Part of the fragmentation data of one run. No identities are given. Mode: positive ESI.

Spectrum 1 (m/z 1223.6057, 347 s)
347.128 6
365.135 7
508.172 6
508.208 5
587.291 4
615.312 7
631.282 100
632.283 45
633.280 14
637.305 8
1223.607 42

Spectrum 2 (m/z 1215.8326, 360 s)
805.532 3
806.533 2
821.525 2
823.540 100
824.544 49
825.547 15
826.549 3
827.537 2
841.549 2
1215.830 2

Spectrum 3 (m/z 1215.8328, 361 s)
805.529 1
819.510 3
820.510 3
821.524 37
822.529 22
823.540 100
824.544 49
825.546 15
826.543 3
827.536 2
1215.833 1

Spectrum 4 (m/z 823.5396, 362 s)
355.264 4
357.282 7
373.272 10
413.243 10
429.240 30
430.248 12
431.247 31
432.250 7
435.251 19
447.244 15
448.246 5
449.258 20
465.251 19
466.259 7
467.271 15
468.277 5
616.389 5
624.369 8
624.870 9
625.376 15
625.890 6
787.519 6
805.522 24
806.527 9
819.512 4
820.512 12
821.526 96
823.539 100

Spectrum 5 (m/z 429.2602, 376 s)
97.062 4
109.099 5
173.134 4
175.108 6
253.195 6
353.198 5
395.294 18
429.260 100

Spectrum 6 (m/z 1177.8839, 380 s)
339.269 6
340.272 1
357.279 100
358.283 26
359.286 3
375.290 19
376.293 5
393.300 2
767.582 3
768.586 2
785.593 17
786.596 9
787.599 3

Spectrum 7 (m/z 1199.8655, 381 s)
357.279 2
415.282 100
416.286 27
417.289 4
433.293 12
434.296 3
608.419 2
608.922 1
807.574 17
808.578 9
809.581 3

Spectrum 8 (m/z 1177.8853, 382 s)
195.138 1
215.180 1
243.211 1
321.258 1
339.269 11
340.272 3
357.279 100
357.816 1
358.282 44
359.286 5
375.289 29
376.293 8
377.296 1
393.300 3
767.582 4
768.586 3
785.592 22
786.596 12
787.599 3

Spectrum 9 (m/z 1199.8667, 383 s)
357.279 2
413.267 10
414.270 3
415.282 100
416.286 26
417.289 4
433.293 12
434.296 3
608.419 2
608.922 2
807.574 17
808.578 9
809.580 2

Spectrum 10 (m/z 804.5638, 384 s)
355.264 2
356.267 1
357.279 12
358.282 3
373.274 2
402.260 1
408.311 1
410.258 4
410.759 2
411.264 3
411.765 1
413.266 100
414.270 26
415.281 36
416.285 6
429.232 2
433.292 4
447.242 2
608.416 1

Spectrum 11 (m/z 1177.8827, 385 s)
195.138 2
215.180 1
243.210 1
321.259 2
338.270 1
339.268 5
340.273 3
355.262 4
356.266 1
357.280 100
358.281 27
359.288 4
373.275 6
374.278 2
375.289 15
376.292 4
393.302 1
413.264 1
765.582 1
767.581 2
768.582 1
783.572 2
784.568 1
785.586 8
786.599 3
787.609 1

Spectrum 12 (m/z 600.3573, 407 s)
127.036 1
497.364 2
559.264 1
559.331 32
560.339 12
561.343 2
577.342 100
578.344 38
579.345 8
581.329 2
595.351 33
596.355 12
597.358 4

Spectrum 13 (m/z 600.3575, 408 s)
559.328 31
560.332 11
577.342 100
578.345 39
579.344 11
581.335 4
595.352 31
596.356 14
597.365 3

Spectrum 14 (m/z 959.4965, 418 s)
169.048 2
959.495 100

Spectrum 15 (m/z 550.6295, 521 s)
207.033 2
223.063 6
225.044 3
281.053 5
285.014 3
296.336 2
298.354 2
299.063 4
351.177 2
355.069 11
550.628 100

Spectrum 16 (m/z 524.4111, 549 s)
123.042 12
251.124 5
522.598 100

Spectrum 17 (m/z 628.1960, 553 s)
73.044 6
91.059 7
123.042 6
207.032 15
223.063 44
224.065 11
225.042 17
237.111 9
267.000 9
281.051 17
282.051 7
285.012 25
286.011 7
297.130 6
299.062 30
300.061 17
301.065 8
341.018 10
342.019 11
355.069 100
356.074 37
357.065 17
359.026 16
361.025 6
371.098 9
372.102 8
429.089 11
625.398 12

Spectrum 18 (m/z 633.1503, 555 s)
123.081 7
181.089 5
223.062 6
225.066 9
265.141 7
300.060 6
357.068 9
373.102 5
630.397 5
631.381 9
633.149 100

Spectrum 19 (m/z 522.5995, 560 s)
192.987 4
209.080 7
295.157 4
313.293 4
522.597 100

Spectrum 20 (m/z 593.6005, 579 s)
184.889 8
309.329 21
310.311 100
311.315 24
327.338 36
328.342 7
433.290 7

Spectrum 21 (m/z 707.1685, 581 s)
223.064 4
225.056 2
283.052 2
286.007 2
300.066 2
355.071 2
356.070 5
357.061 4
358.066 3
359.022 3
360.030 2
361.023 2
371.106 3
372.096 2
429.086 2
431.090 2
707.170 100

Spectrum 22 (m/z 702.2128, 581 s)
73.048 9
149.047 11
167.057 9
223.064 43
224.068 11
225.042 17
267.002 18
281.052 23
283.048 11
285.008 25
297.077 11
298.082 11
299.061 37
300.060 19
341.022 14
342.005 8
343.027 9
355.071 100
356.071 29
357.069 26
359.025 35
371.100 39
372.100 16
373.096 10
429.090 17
430.091 14
431.093 8

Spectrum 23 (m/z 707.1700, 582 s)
184.886 2
223.066 2
225.041 2
285.010 2
286.014 3
287.011 2
297.131 2
341.015 2
355.069 2
356.070 4
357.066 3
430.096 2
431.091 2
505.110 2
705.520 2
705.573 2
707.169 100

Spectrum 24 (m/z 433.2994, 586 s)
123.044 8
123.079 7
164.987 38
165.983 21
179.001 100
179.997 8
180.981 49
181.974 7
194.997 56
195.998 18
196.974 39
197.011 46
198.989 28
199.015 9
210.990 30
213.005 47
214.002 13
214.987 43
229.001 71
230.001 10
247.009 22
249.080 10
265.076 7
267.090 20
267.123 8
281.105 9
283.080 8
433.294 22

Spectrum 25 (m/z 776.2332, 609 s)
73.048 8
149.044 10
167.055 7
223.065 36
225.047 10
267.006 6
281.049 16
285.011 22
299.062 25
301.055 6
341.021 20
342.017 6
355.070 100
356.073 39
357.069 27
359.027 36
360.026 8
361.028 6
371.099 37
372.105 12
373.090 8
415.034 7
417.036 4
429.092 21
430.092 12
431.088 8
445.119 9
446.116 5

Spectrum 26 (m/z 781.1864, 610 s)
73.048 3
82.943 3
149.042 3
165.057 3
223.065 5
223.098 3
253.106 3
267.002 3
281.053 3
283.047 3
284.816 5
285.013 4
286.007 3
287.013 3
299.064 10
300.066 4
301.067 4
343.025 3
355.067 15
356.069 9
357.068 13
359.023 4
360.028 4
361.022 5
372.100 4
385.185 3
431.090 3
781.188 100

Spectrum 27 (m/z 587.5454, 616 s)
123.041 4
181.084 10
585.472 9
585.516 4
587.548 100

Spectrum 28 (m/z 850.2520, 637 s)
149.043 6
167.054 7
207.034 6
223.063 22
225.038 7
267.002 12
267.999 6
281.052 15
285.010 27
286.009 6
297.083 17
299.061 29
300.065 12
341.013 16
342.019 5
355.069 100
356.071 35
357.067 19
359.028 30
360.030 11
361.029 8
371.098 36
372.103 21
373.092 12
415.037 8
429.093 26
430.091 8
445.117 10

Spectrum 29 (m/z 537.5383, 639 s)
195.094 4
209.078 5
223.095 3
281.295 10
282.278 100
283.282 15
299.304 11
300.306 9
318.794 24
336.801 5
351.170 4
363.790 15
365.169 3
381.801 7
408.789 13
426.802 11
453.785 8
489.800 4
535.280 4
535.324 4

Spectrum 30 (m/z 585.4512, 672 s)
80.948 7
117.961 5
123.040 14
138.064 8
181.082 6
197.076 7
209.080 7
295.115 7
329.163 4
393.183 5
457.202 4
582.366 7
583.264 5
583.366 5
585.449 100

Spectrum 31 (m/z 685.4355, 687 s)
685.436 100

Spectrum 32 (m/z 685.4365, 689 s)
685.436 100

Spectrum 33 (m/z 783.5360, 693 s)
137.056 5
184.890 5
195.108 6
209.079 7
226.952 8
233.025 5
783.539 100

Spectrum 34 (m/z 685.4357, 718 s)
123.038 6
132.989 5
158.964 17
216.920 8
226.955 11
231.060 6
253.102 4
267.123 5
281.105 4
311.141 4
423.199 6
685.436 100

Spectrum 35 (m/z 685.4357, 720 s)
90.977 5
123.043 5
137.059 5
158.967 11
162.998 5
175.034 5
216.922 8
226.949 4
253.104 4
267.119 4
309.141 8
311.146 7
349.159 5
383.191 5
559.511 6
629.469 4
682.546 5
683.440 7
683.582 5
685.438 100

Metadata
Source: Acinonyx jubatus
Mass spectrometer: maXis
This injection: material: feces; method: C18 positive ESI maXis; treatment: original diet (Special Beef); health: unhealthy
Title: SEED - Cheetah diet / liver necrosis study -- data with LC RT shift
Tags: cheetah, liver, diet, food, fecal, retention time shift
